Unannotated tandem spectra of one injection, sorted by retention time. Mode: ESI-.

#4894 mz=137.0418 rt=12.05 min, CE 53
91.9896|55,92.0484|100,93.0354|36,137.0419|46

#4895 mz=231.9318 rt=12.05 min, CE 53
91.9910|41,99.9267|100,157.9917|37,163.9117|33,182.2367|36,221.9070|38

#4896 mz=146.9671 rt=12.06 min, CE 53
61.9883|100,62.2755|6,79.8295|8,101.9661|9,111.4840|8

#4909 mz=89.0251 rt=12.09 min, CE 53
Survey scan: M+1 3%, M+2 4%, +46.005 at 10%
50.6855|2,52.2305|2,53.2271|2,64.3562|2,66.7233|2,71.0140|4,75.1520|2,75.5070|2,87.0090|2,89.0252|100

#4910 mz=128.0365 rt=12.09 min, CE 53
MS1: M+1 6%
52.6405|8,59.9514|6,60.8532|7,63.6676|7,67.5631|7,77.2886|7,81.7071|7,88.4463|8,91.9923|9,128.0369|100

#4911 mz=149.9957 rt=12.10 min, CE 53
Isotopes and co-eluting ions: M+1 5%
74.0253|90,91.9909|100,94.8676|67,131.9608|67,149.9957|74

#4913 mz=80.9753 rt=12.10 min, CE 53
51.4463|85,67.1002|100

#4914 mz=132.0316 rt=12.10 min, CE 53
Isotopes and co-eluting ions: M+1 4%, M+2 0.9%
72.0171|46,80.9086|36,91.9882|42,91.9931|70,107.0377|100,116.0085|98

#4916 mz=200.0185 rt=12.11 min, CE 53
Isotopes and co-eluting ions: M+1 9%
88.0412|100,91.9875|30,98.1135|30,132.0313|63,165.1529|28

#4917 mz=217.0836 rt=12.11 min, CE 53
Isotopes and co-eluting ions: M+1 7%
51.0510|45,61.9883|95,78.9595|100,88.0411|59,91.9895|53,132.0318|60,159.1927|52

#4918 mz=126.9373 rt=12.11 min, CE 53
54.0708|24,60.9371|30,82.9465|100,91.9908|30,110.0899|27

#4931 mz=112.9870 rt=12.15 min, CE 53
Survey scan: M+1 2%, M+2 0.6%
68.9958|100,112.9871|4

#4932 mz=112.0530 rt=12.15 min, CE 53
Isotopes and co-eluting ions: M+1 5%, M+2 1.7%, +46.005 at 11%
55.7219|2,67.4142|2,68.4666|2,77.8643|2,91.9906|5,112.0531|100

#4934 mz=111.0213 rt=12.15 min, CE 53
54.5998|7,64.6987|7,65.4286|6,69.2094|7,77.5349|7,78.9594|100,79.7706|7,91.9897|10,111.0212|24

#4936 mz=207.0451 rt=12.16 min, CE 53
63.8395|73,75.5154|100,78.5619|94,87.0529|84,108.1896|84,121.5915|91,124.0002|94,164.3249|96

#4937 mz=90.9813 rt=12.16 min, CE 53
52.1665|82,57.1098|75,61.3109|100,87.2920|92

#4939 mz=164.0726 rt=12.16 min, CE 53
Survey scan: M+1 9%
73.8738|57,76.9601|69,91.9919|100,93.9638|71,107.8467|70,164.0745|92

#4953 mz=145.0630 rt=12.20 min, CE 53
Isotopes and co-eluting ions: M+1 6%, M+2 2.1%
57.0060|19,91.9922|31,101.0736|38,136.1122|23,145.0633|100

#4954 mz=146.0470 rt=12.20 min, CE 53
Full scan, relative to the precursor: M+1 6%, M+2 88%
55.0676|35,55.9050|34,81.1132|39,91.9908|53,102.0573|100

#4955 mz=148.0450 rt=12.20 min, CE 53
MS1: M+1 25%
50.2458|64,52.4732|69,53.5896|57,55.5361|58,56.1757|63,91.9919|100,98.6164|75,107.6553|83,124.8329|79,127.1857|79,142.5037|72

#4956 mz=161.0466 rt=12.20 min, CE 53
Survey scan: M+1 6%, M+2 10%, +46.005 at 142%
73.0298|100,141.9340|71,151.8382|80

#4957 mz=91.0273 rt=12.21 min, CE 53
50.0773|91,53.6897|100,56.5861|81

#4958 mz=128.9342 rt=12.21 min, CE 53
57.4917|24,59.1023|23,59.8104|25,60.5477|22,63.2844|24,71.4964|31,77.7889|34,84.9437|100,91.9936|36,98.2379|31

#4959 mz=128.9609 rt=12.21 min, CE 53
55.0114|36,62.8152|34,69.7456|35,76.4028|44,83.7057|47,84.9439|100,91.9899|41,110.3894|44

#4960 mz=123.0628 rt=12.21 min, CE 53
63.0060|95,78.2882|93,79.4404|91,93.6467|100,99.9084|97

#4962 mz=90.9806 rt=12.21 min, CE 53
56.7768|89,66.3900|90,84.3079|100

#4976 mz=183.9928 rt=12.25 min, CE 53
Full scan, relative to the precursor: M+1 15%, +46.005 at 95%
57.0245|11,68.9959|100,69.9993|49,77.0061|12,85.8941|10,91.9923|28,113.9902|24,122.0716|11

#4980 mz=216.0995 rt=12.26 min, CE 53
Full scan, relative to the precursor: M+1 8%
54.4023|66,76.8117|94,81.8218|97,88.0410|100,96.3633|89,102.1521|96,119.6864|78

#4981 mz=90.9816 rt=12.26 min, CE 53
50.3418|78,52.4385|88,55.5539|81,59.4051|84,60.6095|73,88.3232|100

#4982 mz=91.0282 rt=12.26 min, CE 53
53.5624|95,58.0712|92,58.4453|91,86.8866|100

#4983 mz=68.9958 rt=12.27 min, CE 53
69.0096|100

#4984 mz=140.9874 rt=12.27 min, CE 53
53.9378|50,67.9825|62,76.0631|62,91.9917|100

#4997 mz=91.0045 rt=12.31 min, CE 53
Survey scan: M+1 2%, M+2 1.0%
57.7408|100,61.8714|81,87.9473|96

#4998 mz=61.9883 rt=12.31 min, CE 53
61.9883|100

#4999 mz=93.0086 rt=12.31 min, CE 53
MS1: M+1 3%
51.8115|49,60.0794|47,62.5948|56,76.2175|55,77.8495|68,82.7152|56,83.6994|56,93.0103|100

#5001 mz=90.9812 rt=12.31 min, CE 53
54.9228|69,80.6337|100

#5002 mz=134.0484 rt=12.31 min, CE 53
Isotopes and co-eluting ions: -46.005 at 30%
63.0359|18,91.9900|25,107.0376|33,118.9302|19,134.0491|100

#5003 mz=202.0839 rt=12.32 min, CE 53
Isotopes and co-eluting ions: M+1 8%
79.9758|35,88.0413|100,91.9890|39,103.9665|43,115.8781|41

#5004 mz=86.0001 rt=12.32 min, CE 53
51.0067|24,67.9545|27,69.1993|28,81.2103|28,86.0001|100

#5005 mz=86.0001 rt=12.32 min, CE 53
51.4242|81,60.4285|88,62.8581|100,65.1917|99,79.0536|99

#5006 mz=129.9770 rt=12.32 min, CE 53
61.9883|100,88.0412|20,91.9910|11,117.0553|8

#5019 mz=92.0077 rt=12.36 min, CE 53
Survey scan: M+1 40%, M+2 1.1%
53.1778|84,57.4878|100,59.0615|100,70.9859|97

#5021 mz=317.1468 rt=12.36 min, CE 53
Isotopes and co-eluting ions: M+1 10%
88.0411|100,91.9898|48,101.0731|63,209.1145|57,267.1775|59,284.8766|48

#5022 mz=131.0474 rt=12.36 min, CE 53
54.0303|51,87.9638|60,91.9917|100,113.0372|86,114.0208|77,126.1190|60

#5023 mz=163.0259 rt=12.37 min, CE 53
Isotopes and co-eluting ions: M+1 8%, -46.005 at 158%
91.9913|100,134.1662|38,160.4383|40

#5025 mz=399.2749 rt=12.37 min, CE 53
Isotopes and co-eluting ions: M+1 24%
57.8929|95,104.8918|90,186.1086|90,204.9394|91,206.1465|98,236.8115|100

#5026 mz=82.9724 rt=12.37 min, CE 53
50.4894|37,55.1518|36,64.4610|36,66.3556|43,66.9594|100,72.7255|46

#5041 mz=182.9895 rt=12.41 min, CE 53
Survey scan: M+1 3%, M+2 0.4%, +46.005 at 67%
68.9959|100,112.9871|24

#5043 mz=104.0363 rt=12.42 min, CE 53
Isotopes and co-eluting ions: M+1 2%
72.0093|46,74.0250|100,91.9919|8,104.0366|43

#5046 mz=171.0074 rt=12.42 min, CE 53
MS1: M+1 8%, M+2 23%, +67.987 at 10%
52.2839|4,62.1083|5,78.9595|100,86.6934|5

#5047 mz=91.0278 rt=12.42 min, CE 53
56.8013|90,71.3047|100,77.8161|86

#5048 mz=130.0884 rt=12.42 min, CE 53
58.2778|11,58.7048|12,61.1530|11,61.9883|100,88.0409|25,104.6696|12

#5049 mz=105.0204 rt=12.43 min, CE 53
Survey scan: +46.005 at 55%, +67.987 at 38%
59.0138|100,59.5696|21,60.5646|19,71.4975|19,75.3608|22,91.9911|33,98.3710|21

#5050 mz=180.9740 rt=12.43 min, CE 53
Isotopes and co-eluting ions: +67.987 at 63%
61.3000|53,63.5094|51,91.9929|100,101.9952|66

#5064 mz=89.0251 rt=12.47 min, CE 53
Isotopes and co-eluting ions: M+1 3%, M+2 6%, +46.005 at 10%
57.6784|2,69.6141|2,84.6217|2,89.0251|100

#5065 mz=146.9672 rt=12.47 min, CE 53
61.9883|100

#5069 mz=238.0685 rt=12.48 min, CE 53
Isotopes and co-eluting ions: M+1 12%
51.6953|7,59.3726|7,61.9884|100,72.8474|8,91.9906|47,99.4498|10,125.4930|10,127.9200|10

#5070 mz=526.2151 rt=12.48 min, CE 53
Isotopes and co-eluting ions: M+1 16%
73.0410|55,91.9877|64,91.9929|100,281.2088|45

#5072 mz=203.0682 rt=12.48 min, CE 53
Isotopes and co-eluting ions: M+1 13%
72.3094|64,83.2221|72,88.6520|65,91.9890|100,113.7320|71,150.0085|70,150.9089|75

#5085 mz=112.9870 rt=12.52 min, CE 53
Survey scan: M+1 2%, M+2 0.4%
68.9959|100,91.9900|3,112.9870|5

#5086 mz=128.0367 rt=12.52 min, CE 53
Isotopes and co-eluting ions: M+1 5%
50.2285|6,66.9608|7,124.0172|8,128.0369|100

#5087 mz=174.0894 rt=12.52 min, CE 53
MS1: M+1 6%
51.1982|2,65.4406|2,66.7879|2,66.9752|2,82.7176|2,96.7105|2,131.0840|100

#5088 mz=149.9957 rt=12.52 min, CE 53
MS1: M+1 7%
59.2731|73,63.4834|63,66.5537|80,84.3688|65,92.9061|71,104.1483|81,149.9963|100

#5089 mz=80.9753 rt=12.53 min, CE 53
71.3985|100

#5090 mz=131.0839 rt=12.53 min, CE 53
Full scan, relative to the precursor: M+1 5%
70.0304|49,91.9915|76,114.0211|77,131.0838|100

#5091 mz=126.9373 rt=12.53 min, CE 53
55.2180|23,80.2169|31,82.9466|100,84.1804|26,91.9929|42,94.5278|31

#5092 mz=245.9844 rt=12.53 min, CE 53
54.9426|5,59.6253|6,61.5628|4,61.9884|100,62.3781|5,63.7849|5,91.9929|16,107.4492|9,108.3489|6,113.1801|6,161.5082|6

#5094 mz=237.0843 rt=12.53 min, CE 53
61.9883|100,91.9919|9,100.0098|5,100.9767|5,211.2310|5

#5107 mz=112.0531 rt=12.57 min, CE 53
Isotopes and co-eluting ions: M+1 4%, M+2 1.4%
57.0195|2,91.9915|4,99.9085|2,105.0895|2,112.0532|100

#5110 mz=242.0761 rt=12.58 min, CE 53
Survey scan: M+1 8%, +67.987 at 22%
80.1048|11,81.0446|13,91.9908|33,131.0840|100

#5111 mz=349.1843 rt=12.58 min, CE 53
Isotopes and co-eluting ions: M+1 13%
54.0126|11,81.0967|11,131.0842|100,225.9892|15

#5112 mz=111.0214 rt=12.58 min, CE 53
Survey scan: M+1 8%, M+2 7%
61.9384|10,68.0373|12,78.9596|100,91.9901|28,111.0215|26

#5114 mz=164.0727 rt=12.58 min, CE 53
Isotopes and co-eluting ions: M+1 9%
57.1971|77,67.8624|99,68.7027|87,69.9470|87,71.2128|90,72.4613|83,102.5340|89,153.9072|100

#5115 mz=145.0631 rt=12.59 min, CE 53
56.9943|47,58.0494|59,91.9898|100,91.9947|58,135.8446|50

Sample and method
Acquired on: Thermo Q Exactive Orbitrap
This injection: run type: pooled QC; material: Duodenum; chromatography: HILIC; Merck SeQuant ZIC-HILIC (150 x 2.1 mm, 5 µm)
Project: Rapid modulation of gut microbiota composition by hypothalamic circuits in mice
